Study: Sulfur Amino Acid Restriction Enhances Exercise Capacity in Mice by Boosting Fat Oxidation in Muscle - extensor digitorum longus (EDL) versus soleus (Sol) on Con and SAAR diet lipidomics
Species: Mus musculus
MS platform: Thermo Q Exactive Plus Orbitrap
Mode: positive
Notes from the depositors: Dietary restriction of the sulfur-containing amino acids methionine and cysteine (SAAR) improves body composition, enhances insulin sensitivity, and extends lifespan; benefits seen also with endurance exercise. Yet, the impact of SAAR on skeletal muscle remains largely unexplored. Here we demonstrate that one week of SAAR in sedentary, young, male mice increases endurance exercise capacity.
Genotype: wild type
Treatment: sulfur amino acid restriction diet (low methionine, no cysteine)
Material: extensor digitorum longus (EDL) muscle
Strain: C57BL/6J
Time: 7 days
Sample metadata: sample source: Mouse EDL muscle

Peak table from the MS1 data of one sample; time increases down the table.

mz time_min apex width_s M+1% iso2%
722.512 14.13 5.0e5 11 46 -
809.329 14.13 2.7e5 10 49 -
746.512 14.16 3.8e5 14 49 -
870.600 14.16 3.1e5 10 63 -
482.363 14.16 2.7e5 8 - -
864.553 14.18 8.6e5 10 56 20
733.936 14.18 5.2e5 11 45 -
735.213 14.18 4.1e5 8 47 -
818.568 14.18 4.0e5 15 61 -
536.165 14.20 1.5e6 10 28 26
851.685 14.20 2.8e5 10 59 -
794.568 14.23 4.4e5 12 55 -
907.653 14.23 3.5e5 11 68 -
758.714 14.23 2.9e5 22 - -
812.519 14.25 1.8e6 12 52 -
858.600 14.25 1.5e6 11 54 15
793.583 14.25 1.4e6 7 - -
812.555 14.25 1.1e6 10 47 -
649.519 14.25 7.7e5 11 47 16
622.540 14.25 3.8e5 8 - -
634.541 14.25 3.3e5 8 47 -
552.462 14.25 3.1e5 10 48 -
608.525 14.25 2.9e5 7 39 -
631.447 14.27 7.0e5 8 51 -
674.511 14.27 5.0e5 10 37 -
757.623 14.30 7.3e5 11 52 -
788.521 14.30 4.5e5 10 49 -
862.535 14.32 2.5e5 11 - -
761.253 14.34 1.2e6 8 46 13
429.372 14.36 1.3e6 24 32 8
759.915 14.39 1.2e6 14 52 11
733.623 14.39 1.2e6 11 46 -
744.592 14.39 1.1e6 15 47 15
798.541 14.39 7.9e5 14 49 13
761.264 14.39 6.6e5 17 - -
833.675 14.39 2.8e5 8 - -
771.573 14.41 7.5e5 11 120 -
846.600 14.41 6.5e5 14 50 -
877.700 14.41 6.1e5 15 62 26
586.438 14.41 5.4e5 11 43 -
795.598 14.41 2.7e5 11 - -
692.522 14.43 7.8e5 10 41 -
728.604 14.46 6.5e5 10 45 20
818.637 14.46 5.1e5 17 51 -
762.266 14.46 2.9e5 15 - -
816.553 14.48 2.2e6 11 48 14
768.589 14.48 1.7e6 14 51 10
561.561 14.48 4.3e5 15 44 -
526.389 14.48 3.4e5 8 - -
731.542 14.48 2.3e5 18 - -
552.405 14.50 1.1e6 8 33 -
607.391 14.50 8.3e5 12 36 -
650.645 14.50 6.8e5 15 30 -
814.572 14.50 5.4e5 10 48 -
385.273 14.50 4.8e5 10 30 -
783.637 14.50 3.6e5 11 54 -
747.879 14.50 3.6e5 7 48 -
618.545 14.50 3.0e5 8 - -
563.576 14.53 1.7e6 8 52 7
774.708 14.53 1.0e6 12 56 20
865.643 14.53 6.7e5 11 67 29
404.316 14.53 6.2e5 8 - -
478.316 14.53 5.8e5 14 33 -
821.616 14.53 4.5e5 11 - -
444.420 14.53 3.9e5 10 42 -
384.326 14.53 3.7e5 15 34 -
364.261 14.53 3.3e5 10 - -
423.362 14.53 3.0e5 12 - -
541.423 14.53 2.8e5 8 49 -
723.601 14.55 1.9e6 8 48 12
641.303 14.55 1.8e6 11 33 -
396.383 14.55 1.4e6 7 18 -
491.457 14.55 1.4e6 7 35 -
800.723 14.55 1.3e6 12 44 -
505.473 14.55 1.3e6 7 28 -
866.568 14.55 1.1e6 10 51 19
772.728 14.55 9.3e5 10 49 17
463.426 14.55 9.0e5 8 37 -
607.508 14.55 8.5e5 10 43 -
754.538 14.55 7.5e5 11 52 -
667.613 14.55 7.4e5 15 63 -
758.714 14.55 7.1e5 11 49 -
663.453 14.55 6.7e5 12 54 -
714.659 14.55 6.3e5 14 - -
684.612 14.55 5.8e5 12 - -
759.412 14.55 5.0e5 7 - -
746.571 14.55 4.4e5 11 36 -
458.363 14.55 4.4e5 7 - -
730.539 14.55 4.4e5 12 - -
776.618 14.55 4.2e5 7 63 -
425.377 14.55 4.2e5 14 35 -
835.728 14.55 3.9e5 6 53 -
613.272 14.55 3.8e5 10 - -
464.373 14.55 3.8e5 7 - -
552.572 14.55 3.7e5 10 - -
730.682 14.55 3.7e5 12 56 -
266.284 14.55 3.6e5 10 - -
553.390 14.55 3.5e5 7 - -
667.662 14.55 3.4e5 15 - -
360.323 14.55 3.4e5 10 - -
749.186 14.55 3.3e5 10 41 -
435.394 14.55 3.2e5 7 - -
818.734 14.55 3.1e5 8 68 -
405.319 14.55 3.0e5 6 - -
768.754 14.55 2.9e5 8 54 -
283.263 14.55 2.9e5 8 - -
456.324 14.55 2.6e5 6 - -
537.879 14.55 2.5e5 11 - -
482.493 14.55 2.4e5 12 - -
585.558 14.55 2.4e5 6 - -
698.264 14.57 1.6e6 8 28 -
657.593 14.57 1.5e6 12 - -
788.723 14.57 1.3e6 11 49 18
413.266 14.57 1.2e6 8 20 -
804.590 14.57 1.2e6 17 59 -
358.201 14.57 1.0e6 11 28 -
451.451 14.57 8.3e5 12 32 -
707.606 14.57 7.9e5 11 47 -
802.740 14.57 7.5e5 10 57 -
702.650 14.57 6.6e5 14 45 -
490.389 14.57 6.5e5 7 27 -
786.745 14.57 5.0e5 8 59 -
746.678 14.57 5.0e5 11 50 -
465.466 14.57 4.9e5 10 30 -
784.729 14.57 4.8e5 14 61 -
759.672 14.57 4.7e5 10 - -
665.595 14.57 4.5e5 14 60 -
705.365 14.57 4.3e5 6 - -
288.289 14.57 4.2e5 10 - -
729.651 14.57 4.1e5 17 59 -
279.159 14.57 4.0e5 12 - -
447.346 14.57 3.6e5 12 - -
468.477 14.57 3.5e5 11 38 -
258.279 14.57 3.2e5 10 - -
478.389 14.57 3.1e5 7 - -
660.850 14.57 2.9e5 6 - -
746.511 14.57 2.9e5 10 - -
501.430 14.57 2.7e5 6 - -
544.457 14.57 2.7e5 7 - -
277.179 14.57 2.6e5 17 - -
423.419 14.57 2.5e5 10 - -
566.587 14.57 2.4e5 10 - -
743.678 14.57 2.4e5 11 - -
798.600 14.60 1.7e6 17 52 16
770.607 14.60 4.0e5 17 69 33
699.604 14.60 3.6e5 17 61 -
538.520 14.62 9.3e5 10 35 -
804.553 14.62 8.6e5 11 46 -
520.509 14.62 7.0e5 8 41 -
411.362 14.62 3.2e5 11 - -
688.633 14.62 3.0e5 14 - -
872.556 14.64 7.5e5 10 49 -
892.654 14.64 4.8e5 17 66 -
740.558 14.64 2.7e5 6 - -
835.381 14.67 7.5e5 7 53 -
777.552 14.67 5.5e5 10 - -
951.715 14.67 5.0e5 12 71 -
845.589 14.67 4.0e5 10 145 -
797.529 14.67 3.9e5 10 - -
833.833 14.69 9.7e5 12 52 16
780.554 14.69 5.1e5 12 53 -
814.612 14.71 6.0e5 7 - -
785.898 14.71 3.8e5 15 52 -
822.095 14.71 3.4e5 12 - -
796.525 14.73 5.1e5 14 - -
820.622 14.73 3.3e5 12 - -
809.866 14.73 3.0e5 12 59 -
580.494 14.73 2.7e5 11 - -
834.098 14.73 2.5e5 8 - -
833.588 14.76 1.8e6 10 - -
835.366 14.76 7.0e5 7 40 -
811.336 14.76 3.0e5 10 51 -
787.309 14.76 3.0e5 19 - -
772.526 14.78 4.6e5 12 57 -
445.367 14.80 8.5e5 11 30 -
647.458 14.80 7.5e5 8 48 -
806.605 14.80 2.8e5 14 - -
842.568 14.83 1.0e6 8 52 14
753.564 14.83 5.5e5 8 48 -
426.336 14.83 5.4e5 8 29 -
860.580 14.83 4.7e5 8 55 -
820.585 14.85 1.4e6 10 60 -
809.653 14.85 3.7e5 14 - -
772.586 14.85 3.6e5 8 46 -
465.467 14.87 5.8e5 26 47 -
651.497 14.87 3.8e5 8 - -
556.494 14.87 3.8e5 15 38 -
794.274 14.87 3.2e5 7 - -
482.493 14.87 2.7e5 26 39 -
778.567 14.87 2.5e5 12 - -
495.404 14.90 1.3e6 10 36 -
911.677 14.90 2.7e5 15 - -
546.525 14.92 1.0e6 12 29 -
879.658 14.92 7.3e5 12 47 24
791.844 14.92 7.1e5 10 52 15
580.603 14.92 5.1e5 14 36 -
651.515 14.92 3.6e5 12 - -
563.576 14.92 2.8e5 12 57 -
564.535 14.94 1.9e6 12 36 7
624.418 14.94 9.9e5 10 35 12
694.496 14.94 8.9e5 11 46 -
439.251 14.94 8.7e5 11 19 11
865.643 14.94 7.2e5 12 52 -
651.508 14.94 3.7e5 10 - -
894.672 14.94 2.6e5 10 71 -
909.669 14.97 1.2e6 14 61 -
934.734 14.97 5.6e5 17 75 -
708.511 14.97 4.9e5 11 43 -
676.528 14.97 4.7e5 12 44 -
639.375 14.97 4.4e5 8 48 -
627.535 14.97 3.7e5 12 39 -
706.495 14.97 3.4e5 10 - -
467.409 14.97 2.6e5 12 40 -
680.480 14.99 6.1e5 11 43 -
475.378 14.99 5.0e5 15 31 -
793.260 14.99 4.1e5 10 51 -
891.658 14.99 3.3e5 15 - -
482.420 14.99 2.7e5 7 - -
748.594 14.99 2.7e5 11 37 -
625.577 15.01 8.9e5 11 42 -
868.585 15.01 4.7e5 11 48 -
738.544 15.01 4.2e5 12 59 -
540.463 15.03 1.8e6 10 37 -
545.457 15.03 5.6e5 11 44 -
754.620 15.03 3.0e5 10 55 -
547.400 15.03 2.9e5 11 - -
772.631 15.06 1.3e6 11 59 13
732.555 15.06 6.5e5 15 38 -
584.562 15.06 5.8e5 11 43 -
279.159 15.06 3.5e5 47 - -
766.536 15.06 2.5e5 17 - -
784.585 15.08 1.2e6 13 44 -
960.750 15.08 9.5e5 13 65 -
630.510 15.08 9.3e5 10 39 -
802.598 15.08 8.7e5 10 60 -
790.537 15.08 6.7e5 15 57 -
559.518 15.08 6.4e5 10 34 -
436.269 15.08 4.9e5 44 - -
674.290 15.08 4.7e5 11 - -
751.413 15.08 4.1e5 11 31 -
822.600 15.08 3.2e5 17 63 -
910.735 15.08 3.1e5 13 64 -
610.541 15.08 2.9e5 10 - -
582.594 15.08 2.4e5 11 - -
582.510 15.10 1.8e6 15 39 9
552.535 15.10 1.7e6 10 37 -
647.459 15.10 1.1e6 10 41 -
534.525 15.10 9.8e5 8 36 -
624.641 15.10 7.7e5 10 44 -
791.345 15.10 7.6e5 10 32 -
714.659 15.10 4.5e5 51 - -
610.625 15.10 4.4e5 11 40 -
413.266 15.10 4.0e5 35 - -
870.598 15.10 3.9e5 10 64 -
667.662 15.10 3.6e5 38 - -
840.588 15.10 3.3e5 10 42 -
638.657 15.10 2.9e5 11 - -
986.885 15.10 2.8e5 40 - -
678.676 15.10 2.5e5 15 47 -
816.551 15.13 1.1e6 10 61 -
479.410 15.13 7.4e5 10 40 -
636.640 15.13 7.0e5 13 52 -
510.394 15.13 6.8e5 10 31 -
859.601 15.13 6.4e5 10 - -
632.526 15.13 4.0e5 32 - -
561.452 15.13 3.2e5 11 - -
705.563 15.13 2.6e5 8 - -
561.524 15.13 2.4e5 10 - -
794.604 15.15 1.2e6 10 47 -
764.560 15.15 1.1e6 11 52 -
770.606 15.15 8.5e5 18 61 -
724.525 15.15 7.7e5 10 42 -
796.299 15.15 2.8e5 11 - -
265.252 15.15 2.6e5 39 - -
636.556 15.17 2.1e6 10 38 7
662.572 15.17 1.9e6 8 41 -
580.494 15.17 9.3e5 10 34 -
702.649 15.17 7.6e5 44 45 -
664.589 15.17 6.2e5 11 - -
585.449 15.17 6.0e5 8 - -
507.405 15.17 2.9e5 8 - -
645.520 15.17 2.7e5 10 - -
621.520 15.17 2.6e5 8 - -
789.320 15.17 2.4e5 13 - -
659.479 15.20 1.7e6 10 44 11
699.604 15.20 4.0e5 47 - -
452.482 15.20 2.5e5 10 - -
761.654 15.22 8.4e5 13 51 -
445.368 15.22 6.4e5 10 34 -
686.213 15.22 4.4e5 14 - -
826.573 15.22 3.0e5 11 48 -
787.910 15.22 2.9e5 10 50 -
427.393 15.22 2.7e5 11 - -
720.554 15.24 1.1e6 10 48 11
772.623 15.24 1.0e6 13 45 -
687.206 15.24 6.8e5 13 39 -
833.651 15.24 6.4e5 11 54 -
702.236 15.24 4.2e5 13 45 69
846.669 15.24 4.0e5 13 44 -
905.732 15.24 2.8e5 8 - -
592.603 15.24 2.7e5 11 - -
491.393 15.24 2.6e5 33 - -
796.621 15.27 1.1e6 14 55 18
828.551 15.27 6.6e5 13 48 -
844.585 15.27 3.7e5 10 70 -
666.601 15.27 3.1e5 42 - -
656.525 15.29 1.8e6 11 43 11
756.636 15.29 8.8e5 10 50 -
717.614 15.29 7.0e5 44 53 -
692.692 15.29 6.5e5 13 43 -
495.405 15.29 4.2e5 10 - -
668.617 15.29 3.9e5 50 - -
805.679 15.29 3.4e5 11 51 -
536.468 15.29 3.3e5 10 - -
700.608 15.29 2.6e5 42 - -
762.771 15.29 2.3e5 15 - -
851.636 15.31 7.5e5 11 22 -
635.540 15.31 4.0e5 10 38 -
559.426 15.31 3.7e5 10 - -
893.675 15.34 5.6e5 10 74 -
603.608 15.34 5.1e5 10 44 -
617.432 15.34 4.5e5 10 48 -
780.570 15.34 4.1e5 10 - -
510.525 15.34 3.9e5 31 - -
860.615 15.34 3.7e5 13 53 -
493.498 15.34 3.6e5 29 - -
484.269 15.34 3.3e5 38 - -
863.663 15.34 3.2e5 8 - -
849.648 15.34 3.1e5 10 - -
600.462 15.34 2.9e5 8 - -
385.274 15.34 2.5e5 10 - -
831.695 15.36 1.4e6 10 52 16
683.609 15.36 1.1e6 51 51 -
729.651 15.36 5.6e5 51 54 -
819.738 15.36 5.3e5 28 38 -
358.310 15.36 3.1e5 7 - -
613.481 15.36 3.0e5 11 - -
742.611 15.36 2.9e5 8 46 -
512.301 15.36 2.9e5 36 - -
642.307 15.36 2.8e5 40 - -
622.650 15.38 2.2e6 10 46 10
936.751 15.38 1.9e6 13 61 20
647.423 15.38 1.5e6 8 42 -
358.201 15.38 1.4e6 40 23 -
646.577 15.38 1.2e6 8 45 -
418.259 15.38 9.3e5 39 28 -
822.638 15.38 9.2e5 10 55 19
734.528 15.38 8.1e5 10 52 -
620.562 15.38 7.9e5 10 43 -
605.624 15.38 7.8e5 10 44 -
634.577 15.38 7.8e5 8 49 -
405.373 15.38 6.3e5 10 38 -
592.530 15.38 5.8e5 10 33 -
826.633 15.38 5.1e5 10 45 -
824.661 15.38 4.4e5 10 62 -
748.544 15.38 4.2e5 8 55 -
720.512 15.38 3.9e5 10 52 -
576.535 15.38 3.7e5 8 - -
447.383 15.38 3.6e5 11 35 -
569.454 15.38 3.6e5 8 59 -
466.259 15.38 3.6e5 35 31 -
678.713 15.38 3.0e5 11 - -
744.681 15.38 2.7e5 35 - -
718.645 15.38 2.7e5 42 - -
802.740 15.41 2.2e6 22 54 17
657.593 15.41 1.7e6 51 47 -
730.541 15.41 9.2e5 8 60 -
478.316 15.41 8.5e5 39 28 -
621.630 15.41 6.4e5 11 33 -
797.688 15.41 6.0e5 24 52 -
752.761 15.41 3.9e5 31 - -
525.467 15.41 3.2e5 13 37 -
688.340 15.41 3.1e5 8 - -
594.619 15.41 2.9e5 15 44 -
692.729 15.41 2.8e5 11 61 -
755.744 15.41 2.7e5 31 - -
436.342 15.41 2.7e5 35 - -
526.317 15.41 2.5e5 18 - -
802.575 15.43 1.2e6 13 51 -
786.746 15.43 1.1e6 21 - -
768.756 15.43 7.2e5 31 - -
569.397 15.43 3.9e5 10 - -
777.719 15.43 2.6e5 22 - -
613.272 15.43 2.6e5 49 - -
750.733 15.43 2.5e5 21 - -
458.363 15.45 1.4e6 10 30 -
760.676 15.45 6.4e5 33 - -
744.698 15.45 5.4e5 29 - -
529.462 15.45 4.1e5 11 - -
679.449 15.45 3.7e5 10 - -
258.279 15.45 3.5e5 35 - -
658.293 15.45 3.5e5 8 - -
766.554 15.45 3.1e5 10 - -
916.745 15.45 2.4e5 13 - -
282.279 15.47 4.8e5 15 - -
541.484 15.47 4.0e5 10 - -
706.540 15.47 3.5e5 11 53 -
688.634 15.47 3.1e5 49 - -
738.586 15.47 3.0e5 8 44 -
565.437 15.50 2.2e6 8 34 8
